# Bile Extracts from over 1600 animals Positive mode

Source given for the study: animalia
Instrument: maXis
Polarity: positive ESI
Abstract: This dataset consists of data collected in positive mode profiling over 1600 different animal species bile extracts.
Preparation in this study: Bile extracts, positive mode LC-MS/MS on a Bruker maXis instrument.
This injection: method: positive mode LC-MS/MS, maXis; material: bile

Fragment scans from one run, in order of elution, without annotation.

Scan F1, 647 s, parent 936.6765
134.9981 5
158.9046 6
158.9468 10
158.9656 18
176.0639 5
200.9540 7
226.9499 100
256.9545 8
294.9309 7
336.9365 5
362.8695 5
362.9208 27
392.8972 8
392.9427 5
406.9496 8
416.9739 7
430.9153 21
487.8996 5
498.9098 13
532.9401 6
560.1838 5
566.8921 6
598.8629 5
664.8349 6
668.5820 8
669.5961 8
725.5849 6
868.5261 6
868.6926 56
869.5172 6
869.6064 9
869.6857 36
870.5925 6
870.6834 12

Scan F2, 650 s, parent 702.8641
158.9618 31
184.0757 10
226.9493 100
227.9596 5
294.9362 5
362.9247 7
430.9119 5

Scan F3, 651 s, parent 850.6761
158.9703 7
218.9812 6
226.9452 20
270.2766 4
308.9060 5
309.9894 9
336.9489 5
362.9382 7
372.9167 5
372.9673 5
374.9124 6
377.2531 5
430.9317 4
447.8989 6
542.4824 5
617.5441 5
666.4823 5
850.6816 100

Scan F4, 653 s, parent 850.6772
120.0078 3
158.9573 5
204.0638 4
216.9236 4
226.9501 15
269.9543 3
270.9728 5
286.9749 3
362.9251 3
370.9304 3
378.0466 3
456.8356 3
474.9181 3
498.9083 3
850.6757 100

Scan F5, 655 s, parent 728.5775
181.0228 5
200.9489 8
216.9260 8
218.0857 5
226.9542 22
260.9336 4
389.2808 4
457.0034 9
542.4957 9
543.4719 9
660.4152 5
660.5081 21
660.5905 100
661.5129 9
661.5869 46
662.5947 39
663.6025 11
667.4991 5
685.4128 22
685.4432 21
686.3942 6
686.4379 9
687.3823 6
687.4520 7

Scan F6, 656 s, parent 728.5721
226.9489 7
324.9121 5
542.4518 4
542.4845 12
543.4726 5
660.4402 5
660.4865 15
660.5864 100
661.5859 31
662.5988 25
663.5606 7
663.6119 14
682.5583 5
685.4328 14
686.4501 4
725.5421 4

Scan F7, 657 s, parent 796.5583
134.9942 5
158.9585 6
200.9546 5
218.9128 4
226.9533 24
336.9199 7
542.4897 6
543.5148 5
660.3417 5
660.4092 6
660.5114 18
660.5851 100
661.4496 5
661.5942 48
662.4658 4
662.5585 14
662.6027 37
663.5987 20
664.6159 6
666.4462 4
667.4932 8
703.7024 5

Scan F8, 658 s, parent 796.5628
146.9888 7
226.9490 19
255.9837 4
320.9529 5
386.2177 5
388.9426 7
611.8666 4
660.4149 6
660.5918 100
661.5916 35
662.5931 25
663.6094 11
664.5970 5

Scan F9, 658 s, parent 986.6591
95.0852 6
135.0042 10
158.9687 6
226.9536 40
294.9424 6
312.0358 9
362.9357 5
430.9051 12
446.9117 6
498.8942 6
661.6055 6
728.8011 5
850.4572 7
850.6704 100
851.5259 8
851.5972 15
851.6661 49
852.6121 6
852.6826 16
853.6580 6
853.7023 6
919.7003 7
921.3920 6
984.5275 6
984.6799 9

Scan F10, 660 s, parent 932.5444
158.9369 6
158.9619 46
216.9230 9
226.9519 100
227.9542 6
270.9821 4
294.9197 7
362.9276 8
660.5655 7
660.5966 8
661.5695 6
662.6229 7
868.6809 11

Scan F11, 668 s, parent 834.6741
158.9629 14
226.9498 100
270.9767 8
294.8994 4
294.9434 12
362.9175 30
430.9144 17
498.9091 5
834.6740 18

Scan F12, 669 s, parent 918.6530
135.0007 5
156.9865 5
158.9648 11
200.9535 9
216.9093 8
226.9527 54
243.9443 7
299.1242 5
311.0106 6
336.9742 5
362.8777 5
362.9241 11
373.2248 7
378.9251 8
411.0213 6
430.8986 8
441.0606 6
850.5275 6
850.6746 100
851.5807 9
851.6796 47
852.6949 16
853.6431 7

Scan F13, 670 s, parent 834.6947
135.0027 7
158.9643 18
159.9640 5
200.9451 5
226.9513 100
270.9771 10
294.9419 13
362.9252 30
430.9138 24
498.8818 6

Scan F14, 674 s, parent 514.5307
135.0001 7
158.9593 19
172.0263 7
174.0147 10
175.0346 20
176.0641 11
226.9546 8
283.2415 6
298.1803 6
514.5298 100

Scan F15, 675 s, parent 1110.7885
158.9644 9
200.9509 10
222.0062 5
226.9492 100
270.9726 8
294.9250 6
294.9565 6
362.8540 6
362.9209 70
363.9160 9
420.8656 6
430.9120 82
431.9085 9
498.8807 17
498.9156 23
500.8919 6
566.8900 24
634.8900 10
702.8771 12
770.8024 5
771.2087 5
837.6624 5

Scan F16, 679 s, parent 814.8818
146.9824 7
158.9596 9
175.0135 5
184.0719 8
200.9539 39
204.9874 5
226.9513 50
227.9610 6
228.9476 6
264.2650 8
269.9819 7
270.9782 100
271.9647 7
336.9229 9
337.0961 5
338.9678 8
362.9185 8
362.9532 5
406.9380 5
474.9146 6
542.9909 5
544.2736 7
597.1702 5

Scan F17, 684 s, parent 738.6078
134.9998 6
158.9625 7
226.9497 29
294.9464 6
362.9305 4
430.9340 5
670.6061 100
671.4523 4
671.6121 47
672.6075 10
674.6060 11

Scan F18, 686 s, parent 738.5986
158.9633 6
226.9498 13
670.4541 5
670.6099 100
671.6098 47
672.6078 9
674.5562 5
674.6030 11

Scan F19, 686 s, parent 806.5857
158.9604 8
226.9497 11
670.4731 6
670.6077 100
671.6114 47
672.6221 11
674.6028 10

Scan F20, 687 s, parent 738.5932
226.9483 5
670.6037 100
671.6059 43
672.6136 15
674.6020 8

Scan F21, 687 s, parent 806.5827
226.9496 10
670.6077 100
671.6135 45
672.6068 11
674.5988 4

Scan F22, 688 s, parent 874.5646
158.9628 71
226.9502 100
670.5294 6
670.6025 17
671.6207 10

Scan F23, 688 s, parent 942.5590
158.9611 34
226.9494 100
227.9533 6
294.9399 9
670.6130 15
671.6077 8

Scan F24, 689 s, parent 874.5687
158.9613 87
159.9611 5
226.9482 100
228.9580 5
670.6075 31
671.6011 11
674.5767 5

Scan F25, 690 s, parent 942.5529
158.9659 30
226.9495 100
294.9413 13
670.5341 4
670.6019 18
671.6109 7

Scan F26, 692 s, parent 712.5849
134.9984 4
226.9432 4
644.5939 100
645.5990 39
646.5977 13

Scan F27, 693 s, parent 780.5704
158.9600 6
200.9447 6
226.9519 11
644.4044 4
644.5902 100
645.5821 35
645.6080 42
646.5907 19

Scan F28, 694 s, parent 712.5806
644.5925 100
645.5992 47
646.6025 14

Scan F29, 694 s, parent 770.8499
158.9633 14
226.9500 100
294.9195 5
362.9279 11
430.9174 7
706.6121 8

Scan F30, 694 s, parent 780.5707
226.9499 6
644.4821 13
644.5902 100
645.5962 35
646.6000 9
